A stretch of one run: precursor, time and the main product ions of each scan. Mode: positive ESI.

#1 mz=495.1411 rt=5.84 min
233.076 ... 6
251.067 ... 10
252.104 ... 6
324.962 ... 5
392.113 ... 7
407.090 ... 11
409.068 ... 7
409.098 ... 6
423.083 ... 8
424.085 ... 9
425.101 ... 8
448.516 ... 5
451.088 ... 5
495.142 ... 100

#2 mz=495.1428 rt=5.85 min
211.048 ... 3
239.159 ... 4
241.166 ... 3
251.068 ... 3
263.066 ... 2
265.169 ... 2
267.011 ... 3
267.059 ... 3
382.043 ... 4
423.088 ... 3
424.091 ... 18
475.816 ... 3
493.117 ... 3
495.143 ... 100

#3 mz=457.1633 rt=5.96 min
175.041 ... 98
176.041 ... 9
181.104 ... 8
189.054 ... 49
215.070 ... 11
229.088 ... 13
239.091 ... 7
241.086 ... 10
242.088 ... 7
255.101 ... 9
269.115 ... 13
283.133 ... 39
284.128 ... 12
457.164 ... 100

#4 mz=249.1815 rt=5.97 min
122.984 ... 5
137.964 ... 7
152.955 ... 9
162.009 ... 8
165.914 ... 5
232.127 ... 10
249.178 ... 100

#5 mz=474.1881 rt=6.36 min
124.054 ... 10
175.037 ... 28
189.060 ... 16
203.068 ... 21
213.057 ... 12
225.083 ... 11
263.065 ... 11
281.115 ... 13
319.049 ... 13
347.060 ... 20
348.051 ... 13
387.089 ... 100
388.075 ... 22
455.160 ... 22

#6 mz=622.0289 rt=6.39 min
243.943 ... 4
274.930 ... 4
287.947 ... 4
299.170 ... 5
309.951 ... 4
391.979 ... 5
393.964 ... 8
411.987 ... 5
413.987 ... 9
415.963 ... 5
475.980 ... 6
540.012 ... 11
558.039 ... 7
622.029 ... 100

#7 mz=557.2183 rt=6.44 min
185.096 ... 8
187.113 ... 9
205.047 ... 11
250.163 ... 11
281.071 ... 9
329.138 ... 100
330.139 ... 26
397.204 ... 9
471.145 ... 10
499.270 ... 21
501.159 ... 50
502.162 ... 12
554.183 ... 9
557.215 ... 23

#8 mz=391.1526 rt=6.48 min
131.049 ... 34
137.062 ... 31
163.074 ... 11
173.043 ... 6
175.040 ... 43
202.047 ... 6
205.101 ... 6
228.074 ... 7
229.127 ... 11
241.087 ... 14
267.102 ... 23
387.215 ... 7
389.234 ... 7
391.156 ... 100

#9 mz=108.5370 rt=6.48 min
86.009 ... 24
87.004 ... 32
96.008 ... 11
98.513 ... 100

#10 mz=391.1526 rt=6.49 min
131.048 ... 21
137.060 ... 34
149.019 ... 8
175.037 ... 32
189.052 ... 7
202.054 ... 7
203.094 ... 7
241.085 ... 7
255.097 ... 10
265.019 ... 7
267.103 ... 10
311.133 ... 8
323.088 ... 6
391.152 ... 100

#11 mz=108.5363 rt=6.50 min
78.000 ... 36
86.006 ... 35
87.003 ... 100
95.010 ... 52
96.008 ... 43
99.013 ... 45

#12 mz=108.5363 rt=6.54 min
87.004 ... 21
89.514 ... 14
95.511 ... 4
96.009 ... 23
97.514 ... 8
98.512 ... 100

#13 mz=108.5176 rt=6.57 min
77.002 ... 41
87.004 ... 100
96.009 ... 92
97.026 ... 35

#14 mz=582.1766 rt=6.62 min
245.113 ... 5
284.057 ... 10
337.105 ... 82
338.098 ... 19
338.138 ... 5
490.108 ... 7
508.094 ... 6
523.164 ... 7
534.120 ... 11
535.120 ... 14
538.201 ... 15
564.159 ... 15
565.169 ... 16
582.178 ... 100

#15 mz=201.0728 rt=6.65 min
105.060 ... 16
117.939 ... 16
119.048 ... 13
128.948 ... 16
146.946 ... 13
154.079 ... 13
165.028 ... 19
166.038 ... 13
178.056 ... 100
179.057 ... 12
184.144 ... 16
187.062 ... 71
190.069 ... 30
201.072 ... 53

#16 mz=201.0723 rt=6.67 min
88.078 ... 7
114.974 ... 21
115.051 ... 6
128.949 ... 10
159.972 ... 6
160.045 ... 11
169.050 ... 8
176.972 ... 15
178.058 ... 100
178.194 ... 8
179.056 ... 9
187.061 ... 61
199.114 ... 6
201.074 ... 30

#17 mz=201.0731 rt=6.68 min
160.049 ... 12
169.049 ... 15
169.221 ... 13
170.110 ... 9
176.115 ... 9
176.976 ... 18
178.059 ... 100
181.065 ... 11
184.086 ... 9
187.068 ... 12
189.053 ... 19
190.061 ... 15
192.070 ... 15
201.070 ... 38

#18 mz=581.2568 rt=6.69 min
90.976 ... 2
227.089 ... 2
227.125 ... 2
229.094 ... 2
316.138 ... 1
337.105 ... 33
338.104 ... 7
356.132 ... 2
395.169 ... 4
504.702 ... 2
564.178 ... 2
578.295 ... 2
579.249 ... 2
581.258 ... 100

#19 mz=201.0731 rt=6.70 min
84.087 ... 42
88.073 ... 35
128.952 ... 37
133.964 ... 35
145.100 ... 55
160.052 ... 38
162.044 ... 50
163.037 ... 57
169.064 ... 40
175.970 ... 37
178.058 ... 100
187.063 ... 90
198.052 ... 50
199.038 ... 43

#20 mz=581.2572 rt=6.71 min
187.096 ... 3
226.054 ... 3
268.104 ... 4
278.879 ... 3
320.256 ... 3
324.120 ... 3
337.105 ... 23
380.937 ... 5
418.148 ... 3
466.097 ... 3
476.805 ... 3
534.109 ... 4
579.268 ... 12
581.260 ... 100

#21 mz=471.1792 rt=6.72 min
131.050 ... 25
147.039 ... 21
175.036 ... 58
189.054 ... 82
201.057 ... 21
203.072 ... 69
215.063 ... 25
229.086 ... 21
255.101 ... 41
269.116 ... 36
270.116 ... 23
283.132 ... 34
349.069 ... 30
471.172 ... 100

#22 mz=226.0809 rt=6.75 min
136.051 ... 36
146.011 ... 53
148.023 ... 40
163.944 ... 74
164.045 ... 46
175.022 ... 44
195.051 ... 33
203.064 ... 85
211.052 ... 43
212.063 ... 100
213.057 ... 56
214.754 ... 61
215.069 ... 57
224.107 ... 44

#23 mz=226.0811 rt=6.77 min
111.984 ... 42
129.992 ... 36
159.969 ... 29
176.046 ... 40
185.064 ... 31
202.055 ... 30
203.067 ... 59
205.764 ... 31
212.037 ... 32
212.069 ... 100
213.055 ... 31
214.057 ... 99
215.067 ... 44
226.080 ... 25

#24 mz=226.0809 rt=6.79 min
102.044 ... 33
141.023 ... 39
153.027 ... 39
160.053 ... 37
181.022 ... 34
194.063 ... 34
203.067 ... 71
212.073 ... 39
213.055 ... 100
214.060 ... 74
215.032 ... 52
215.056 ... 35
222.061 ... 40
224.086 ... 41

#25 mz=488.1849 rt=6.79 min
173.078 ... 13
217.099 ... 9
332.122 ... 19
339.332 ... 7
341.122 ... 45
341.342 ... 7
342.082 ... 7
342.145 ... 8
343.121 ... 8
350.125 ... 38
415.107 ... 8
439.157 ... 7
470.133 ... 9
488.186 ... 100

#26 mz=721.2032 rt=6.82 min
169.060 ... 3
213.057 ... 7
214.059 ... 6
217.086 ... 3
239.050 ... 3
307.089 ... 4
379.102 ... 3
424.091 ... 9
426.100 ... 5
437.094 ... 4
463.119 ... 3
493.126 ... 8
495.141 ... 5
721.203 ... 100

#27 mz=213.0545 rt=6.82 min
84.959 ... 6
131.934 ... 10
162.004 ... 6
185.061 ... 25
195.047 ... 7
195.124 ... 8
213.053 ... 100

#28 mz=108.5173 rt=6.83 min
87.008 ... 40
90.898 ... 24
95.010 ... 42
96.010 ... 100

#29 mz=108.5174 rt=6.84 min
87.004 ... 100
88.023 ... 22
95.012 ... 23
96.011 ... 57
97.000 ... 17
99.940 ... 11

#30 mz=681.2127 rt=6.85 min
80.944 ... 6
185.057 ... 18
213.055 ... 100
214.064 ... 12
215.071 ... 6
216.062 ... 6
245.244 ... 6
288.922 ... 8
331.229 ... 7
365.123 ... 7
365.146 ... 7
468.039 ... 6
493.138 ... 5
508.014 ... 7

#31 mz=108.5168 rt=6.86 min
77.019 ... 23
87.004 ... 100
89.062 ... 51
95.012 ... 24
96.008 ... 35

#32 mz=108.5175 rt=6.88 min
86.007 ... 22
86.990 ... 29
87.005 ... 100
96.009 ... 96
99.914 ... 32

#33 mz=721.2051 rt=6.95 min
175.036 ... 7
209.022 ... 5
213.054 ... 12
214.055 ... 7
307.098 ... 10
410.067 ... 4
423.095 ... 4
424.090 ... 10
425.088 ... 7
472.016 ... 5
493.129 ... 25
494.130 ... 9
562.048 ... 5
721.203 ... 100

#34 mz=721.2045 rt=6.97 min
213.051 ... 13
214.044 ... 6
214.067 ... 5
232.108 ... 5
253.041 ... 5
345.057 ... 4
348.261 ... 5
424.100 ... 6
425.091 ... 5
482.113 ... 4
493.127 ... 17
494.132 ... 6
684.221 ... 5
721.204 ... 100

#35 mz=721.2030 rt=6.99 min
80.950 ... 5
99.996 ... 6
214.057 ... 8
233.073 ... 4
253.090 ... 7
357.147 ... 5
423.091 ... 5
425.183 ... 7
437.107 ... 9
493.127 ... 12
516.163 ... 5
596.220 ... 6
701.208 ... 6
721.203 ... 100

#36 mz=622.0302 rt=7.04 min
213.054 ... 4
247.934 ... 5
254.925 ... 5
257.083 ... 11
258.088 ... 5
290.988 ... 5
313.142 ... 18
331.960 ... 6
357.146 ... 4
477.990 ... 7
540.011 ... 6
557.236 ... 5
620.273 ... 5
622.026 ... 100

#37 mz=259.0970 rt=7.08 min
143.074 ... 7
176.987 ... 5
191.031 ... 4
200.011 ... 4
201.055 ... 4
203.070 ... 5
209.026 ... 5
213.052 ... 9
226.075 ... 7
227.065 ... 8
229.055 ... 20
230.058 ... 4
245.117 ... 5
259.099 ... 100

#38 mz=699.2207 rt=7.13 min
147.124 ... 15
159.054 ... 13
175.037 ... 55
213.058 ... 90
229.086 ... 25
241.089 ... 24
243.095 ... 18
267.104 ... 23
285.114 ... 43
359.053 ... 12
507.193 ... 18
529.044 ... 12
681.202 ... 14
699.216 ... 100

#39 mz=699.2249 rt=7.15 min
119.967 ... 13
175.039 ... 53
189.017 ... 11
189.056 ... 10
213.055 ... 100
215.068 ... 22
241.091 ... 15
286.118 ... 12
341.121 ... 11
431.655 ... 12
439.124 ... 13
455.174 ... 13
517.722 ... 13
682.211 ... 14

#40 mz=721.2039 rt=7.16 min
135.086 ... 7
175.043 ... 7
229.045 ... 7
278.094 ... 9
424.097 ... 7
425.102 ... 8
446.884 ... 8
494.148 ... 8
560.195 ... 6
629.950 ... 8
641.441 ... 7
664.405 ... 6
682.191 ... 8
721.205 ... 100

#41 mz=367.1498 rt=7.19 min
125.135 ... 6
145.024 ... 6
147.118 ... 8
156.999 ... 6
184.070 ... 7
203.015 ... 7
265.088 ... 7
298.926 ... 6
332.299 ... 6
337.081 ... 9
346.970 ... 9
348.072 ... 8
365.127 ... 7
367.153 ... 100

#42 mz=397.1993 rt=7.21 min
175.997 ... 9
187.810 ... 9
202.070 ... 10
229.069 ... 9
230.059 ... 9
245.081 ... 67
246.088 ... 10
296.293 ... 9
313.146 ... 9
329.130 ... 10
338.005 ... 9
366.086 ... 9
378.152 ... 11
397.197 ... 100

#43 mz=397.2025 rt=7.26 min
227.074 ... 2
245.082 ... 2
257.084 ... 3
275.092 ... 12
276.100 ... 2
281.080 ... 4
285.118 ... 2
299.125 ... 3
311.128 ... 5
313.119 ... 2
317.134 ... 2
376.447 ... 2
386.078 ... 2
397.201 ... 100

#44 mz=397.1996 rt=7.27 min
106.098 ... 2
189.052 ... 2
239.147 ... 2
245.080 ... 3
257.079 ... 3
263.085 ... 4
275.094 ... 11
299.143 ... 3
311.120 ... 5
312.128 ... 3
330.129 ... 2
349.072 ... 2
379.312 ... 4
397.202 ... 100

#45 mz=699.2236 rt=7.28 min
147.044 ... 19
175.038 ... 50
213.057 ... 60
215.071 ... 28
239.068 ... 18
241.084 ... 18
267.100 ... 100
269.124 ... 22
279.107 ... 19
285.120 ... 19
331.132 ... 18
401.103 ... 42
681.201 ... 32
699.225 ... 84

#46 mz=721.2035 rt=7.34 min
175.037 ... 9
209.019 ... 8
213.053 ... 10
214.056 ... 12
233.074 ... 9
267.089 ... 7
308.103 ... 7
315.856 ... 7
352.049 ... 6
379.057 ... 7
429.144 ... 7
493.123 ... 8
700.222 ... 7
721.205 ... 100

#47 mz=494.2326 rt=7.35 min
208.111 ... 16
213.056 ... 31
246.125 ... 13
260.141 ... 18
261.145 ... 17
266.154 ... 17
302.198 ... 14
406.145 ... 13
420.160 ... 16
422.178 ... 19
436.191 ... 15
476.225 ... 38
477.223 ... 22
494.233 ... 100

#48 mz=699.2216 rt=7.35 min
196.785 ... 9
213.054 ... 100
214.054 ... 15
229.092 ... 14
241.088 ... 8
247.255 ... 10
267.094 ... 13
269.118 ... 10
432.113 ... 10
432.199 ... 8
457.103 ... 13
681.219 ... 22
682.223 ... 20
699.213 ... 24

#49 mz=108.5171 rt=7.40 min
77.000 ... 24
86.008 ... 28
87.005 ... 41
96.009 ... 100
98.013 ... 22
100.950 ... 15

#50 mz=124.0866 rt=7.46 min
106.918 ... 9
124.087 ... 100

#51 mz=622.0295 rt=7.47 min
210.027 ... 5
244.063 ... 12
245.942 ... 4
248.919 ... 6
272.057 ... 21
273.062 ... 18
312.084 ... 4
331.954 ... 7
352.127 ... 5
475.994 ... 5
540.007 ... 7
565.235 ... 5
602.221 ... 4
622.026 ... 100

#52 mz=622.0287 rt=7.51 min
187.046 ... 4
231.065 ... 4
233.083 ... 5
244.061 ... 6
272.055 ... 14
273.058 ... 9
289.946 ... 5
393.991 ... 5
455.983 ... 5
540.006 ... 4
541.010 ... 4
558.023 ... 4
603.483 ... 4
622.029 ... 100

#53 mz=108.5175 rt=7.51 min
86.015 ... 18
87.005 ... 60
96.008 ... 100
98.017 ... 28
104.035 ... 28

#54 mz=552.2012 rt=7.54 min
115.962 ... 23
185.056 ... 20
213.054 ... 24
229.081 ... 20
239.061 ... 17
240.071 ... 18
258.075 ... 17
324.123 ... 100
334.111 ... 20
496.105 ... 21
496.138 ... 29
526.992 ... 24
527.990 ... 29
552.201 ... 54

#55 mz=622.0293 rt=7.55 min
239.945 ... 5
272.048 ... 5
273.066 ... 6
303.101 ... 5
329.956 ... 6
340.044 ... 5
351.959 ... 6
436.984 ... 5
469.794 ... 5
475.987 ... 7
485.268 ... 5
540.002 ... 8
558.024 ... 5
622.027 ... 100

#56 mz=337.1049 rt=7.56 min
128.952 ... 5
151.088 ... 5
229.089 ... 5
252.004 ... 6
273.110 ... 5
278.154 ... 6
280.194 ... 5
303.000 ... 6
311.989 ... 7
315.193 ... 6
330.956 ... 7
335.120 ... 7
335.170 ... 6
337.104 ... 100

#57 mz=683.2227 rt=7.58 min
175.038 ... 32
187.041 ... 9
213.058 ... 17
215.070 ... 27
241.087 ... 8
267.100 ... 24
281.121 ... 13
282.122 ... 21
293.118 ... 16
299.100 ... 11
455.150 ... 100
456.157 ... 30
457.154 ... 13
683.230 ... 28

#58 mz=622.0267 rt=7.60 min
245.933 ... 6
245.950 ... 5
266.154 ... 4
273.058 ... 5
281.075 ... 4
285.952 ... 5
289.943 ... 7
333.956 ... 4
392.003 ... 4
395.178 ... 13
492.829 ... 4
540.002 ... 8
588.772 ... 4
622.028 ... 100

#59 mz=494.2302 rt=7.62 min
235.140 ... 15
259.128 ... 15
266.164 ... 18
354.108 ... 15
368.130 ... 16
378.106 ... 25
412.158 ... 25
419.186 ... 22
420.159 ... 16
420.188 ... 15
437.192 ... 24
476.222 ... 100
477.217 ... 39
494.228 ... 91

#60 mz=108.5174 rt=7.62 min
86.005 ... 30
87.004 ... 100
96.009 ... 77
97.013 ... 17

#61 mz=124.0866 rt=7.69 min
84.962 ... 7
120.979 ... 7
124.085 ... 100

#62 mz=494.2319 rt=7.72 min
354.114 ... 13
370.145 ... 17
372.147 ... 9
394.138 ... 17
395.156 ... 8
412.153 ... 47
413.160 ... 27
419.172 ... 12
420.160 ... 41
461.205 ... 10
476.222 ... 100
477.224 ... 36
478.221 ... 10
494.234 ... 44

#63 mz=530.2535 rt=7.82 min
131.044 ... 16
133.091 ... 12
189.056 ... 100
203.069 ... 33
255.107 ... 13
258.131 ... 12
267.107 ... 16
283.137 ... 17
309.151 ... 30
312.036 ... 11
363.058 ... 10
485.192 ... 81
486.159 ... 11
487.195 ... 12

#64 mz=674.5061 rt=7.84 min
89.061 ... 27
105.063 ... 11
177.110 ... 22
194.939 ... 10
209.064 ... 11
233.086 ... 12
243.232 ... 17
256.843 ... 12
346.215 ... 9
489.195 ... 10
625.298 ... 9
657.489 ... 10
672.422 ... 10
674.502 ... 100

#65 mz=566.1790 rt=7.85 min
284.053 ... 2
296.085 ... 2
297.062 ... 2
308.060 ... 4
310.107 ... 4
322.066 ... 2
323.075 ... 5
338.102 ... 11
339.107 ... 2
349.164 ... 2
362.133 ... 2
564.168 ... 3
564.260 ... 3
566.182 ... 100

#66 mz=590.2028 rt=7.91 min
88.019 ... 6
157.103 ... 6
159.006 ... 7
278.117 ... 6
310.100 ... 27
326.142 ... 7
330.712 ... 7
338.103 ... 39
389.181 ... 6
457.118 ... 7
530.180 ... 16
553.420 ... 8
574.168 ... 6
590.204 ... 100

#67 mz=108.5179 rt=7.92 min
87.004 ... 100
95.009 ... 35
96.006 ... 27
97.017 ... 17
106.943 ... 36

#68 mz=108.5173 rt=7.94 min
87.003 ... 62
95.988 ... 29
96.010 ... 100
102.933 ... 29

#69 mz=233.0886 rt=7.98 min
111.987 ... 34
128.952 ... 23
139.986 ... 23
165.068 ... 33
172.060 ... 23
179.031 ... 36
187.041 ... 31
190.032 ... 36
192.036 ... 31
196.081 ... 25
201.059 ... 28
210.075 ... 49
219.080 ... 100
221.064 ... 47

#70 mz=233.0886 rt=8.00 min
113.966 ... 29
116.972 ... 37
189.050 ... 47
200.046 ... 35
209.053 ... 50
210.130 ... 32
211.082 ... 45
219.081 ... 100
221.063 ... 98
222.087 ... 24
228.078 ... 25
229.047 ... 26
230.067 ... 36
231.085 ... 46

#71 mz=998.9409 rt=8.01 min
346.133 ... 28
349.140 ... 5
355.139 ... 49
356.140 ... 7
364.143 ... 18
509.209 ... 100
509.711 ... 60
510.212 ... 20
510.713 ... 5
672.285 ... 86
672.787 ... 61
673.290 ... 32
673.790 ... 10
674.290 ... 4

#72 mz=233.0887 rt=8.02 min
113.962 ... 62
129.995 ... 74
139.988 ... 55
149.012 ... 55
182.041 ... 60
183.053 ... 55
201.040 ... 49
210.071 ... 63
219.079 ... 75
221.064 ... 92
222.064 ... 57
222.086 ... 100
229.955 ... 58
231.095 ... 58

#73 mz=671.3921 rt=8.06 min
203.181 ... 6
213.056 ... 3
243.171 ... 26
244.155 ... 4
271.102 ... 3
327.161 ... 7
345.240 ... 51
346.242 ... 19
347.242 ... 8
348.248 ... 3
349.074 ... 3
349.140 ... 100
350.147 ... 22
390.196 ... 3

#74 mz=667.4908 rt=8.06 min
81.031 ... 8
125.054 ... 8
163.149 ... 7
243.171 ... 20
327.170 ... 8
337.106 ... 12
338.094 ... 9
345.237 ... 100
346.220 ... 6
346.250 ... 6
349.139 ... 28
350.138 ... 6
581.370 ... 6
616.203 ... 5

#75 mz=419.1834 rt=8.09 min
151.144 ... 4
201.032 ... 4
305.081 ... 9
307.091 ... 5
321.115 ... 4
335.091 ... 5
337.083 ... 4
345.239 ... 4
350.111 ... 31
350.967 ... 6
351.119 ... 44
352.135 ... 13
392.139 ... 4
419.182 ... 100

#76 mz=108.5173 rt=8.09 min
86.963 ... 21
95.010 ... 9
96.009 ... 100
98.018 ... 18

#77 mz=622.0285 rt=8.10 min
125.994 ... 4
208.988 ... 4
248.979 ... 4
250.163 ... 4
269.933 ... 6
288.937 ... 5
289.947 ... 5
331.959 ... 7
476.000 ... 5
540.003 ... 11
566.138 ... 4
573.149 ... 6
601.027 ... 4
622.030 ... 100

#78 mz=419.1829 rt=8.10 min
246.115 ... 2
289.140 ... 2
305.074 ... 7
321.110 ... 5
322.112 ... 3
335.091 ... 6
350.025 ... 3
350.111 ... 27
351.121 ... 76
352.121 ... 12
358.251 ... 2
368.084 ... 2
406.092 ... 3
419.182 ... 100

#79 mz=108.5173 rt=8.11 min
86.508 ... 10
87.003 ... 29
89.082 ... 8
96.008 ... 15
96.516 ... 7
97.515 ... 23
98.512 ... 100
108.518 ... 8

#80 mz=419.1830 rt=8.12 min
76.012 ... 6
99.118 ... 4
180.175 ... 5
305.079 ... 12
307.084 ... 5
321.108 ... 11
332.069 ... 6
335.085 ... 4
350.115 ... 40
350.828 ... 5
351.121 ... 74
352.128 ... 10
368.120 ... 5
419.184 ... 100

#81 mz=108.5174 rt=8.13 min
86.009 ... 58
86.021 ... 72
87.004 ... 66
96.010 ... 100

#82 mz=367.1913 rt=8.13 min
214.064 ... 7
227.127 ... 7
241.088 ... 8
248.086 ... 10
255.874 ... 11
257.003 ... 8
261.180 ... 8
272.890 ... 9
299.128 ... 100
300.126 ... 13
302.290 ... 8
364.157 ... 11
365.137 ... 13
367.189 ... 12

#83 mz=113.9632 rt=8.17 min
90.120 ... 71
90.945 ... 51
99.006 ... 80
108.009 ... 61
113.962 ... 100

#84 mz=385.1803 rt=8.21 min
85.099 ... 49
91.051 ... 67
175.043 ... 49
176.023 ... 56
213.052 ... 67
233.094 ... 49
271.026 ... 53
319.810 ... 67
342.215 ... 63
345.223 ... 100
354.368 ... 51
357.220 ... 60
361.196 ... 56
367.921 ... 53

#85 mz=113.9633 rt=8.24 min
90.947 ... 70
103.009 ... 12
109.010 ... 17
113.961 ... 100

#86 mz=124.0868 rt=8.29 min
90.950 ... 10
124.086 ... 100

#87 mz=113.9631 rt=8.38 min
74.939 ... 10
90.950 ... 14
100.028 ... 11
108.958 ... 12
111.014 ... 9
112.017 ... 8
113.964 ... 100

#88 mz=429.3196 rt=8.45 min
101.071 ... 7
113.056 ... 7
159.114 ... 8
203.078 ... 8
224.898 ... 5
294.035 ... 5
294.871 ... 5
307.051 ... 8
327.873 ... 7
386.155 ... 7
389.192 ... 8
401.235 ... 8
422.887 ... 9
429.320 ... 100

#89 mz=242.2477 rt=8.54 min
109.063 ... 2
116.103 ... 2
127.966 ... 2
144.137 ... 2
159.029 ... 2
186.113 ... 2
200.063 ... 2
201.110 ... 2
210.929 ... 2
224.059 ... 1
229.091 ... 3
230.992 ... 2
239.004 ... 1
242.246 ... 100

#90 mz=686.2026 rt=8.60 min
105.074 ... 7
137.951 ... 6
388.776 ... 6
403.186 ... 6
461.118 ... 6
468.150 ... 6
538.148 ... 21
539.144 ... 6
566.125 ... 6
586.918 ... 6
629.102 ... 6
658.209 ... 11
659.204 ... 17
686.203 ... 100

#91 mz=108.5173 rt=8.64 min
86.007 ... 50
87.005 ... 100
96.009 ... 60
105.016 ... 18

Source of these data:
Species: Citrus sinensis
MS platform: maXis 4G
Preparation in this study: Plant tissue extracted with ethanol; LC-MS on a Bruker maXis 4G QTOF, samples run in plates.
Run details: genotype: rootstock: 897 (Cleo x Flying Dragon Trifoliate); hlb disease rating: 3; material: Roots; strain: Ruby Red; health: Sick
Dataset: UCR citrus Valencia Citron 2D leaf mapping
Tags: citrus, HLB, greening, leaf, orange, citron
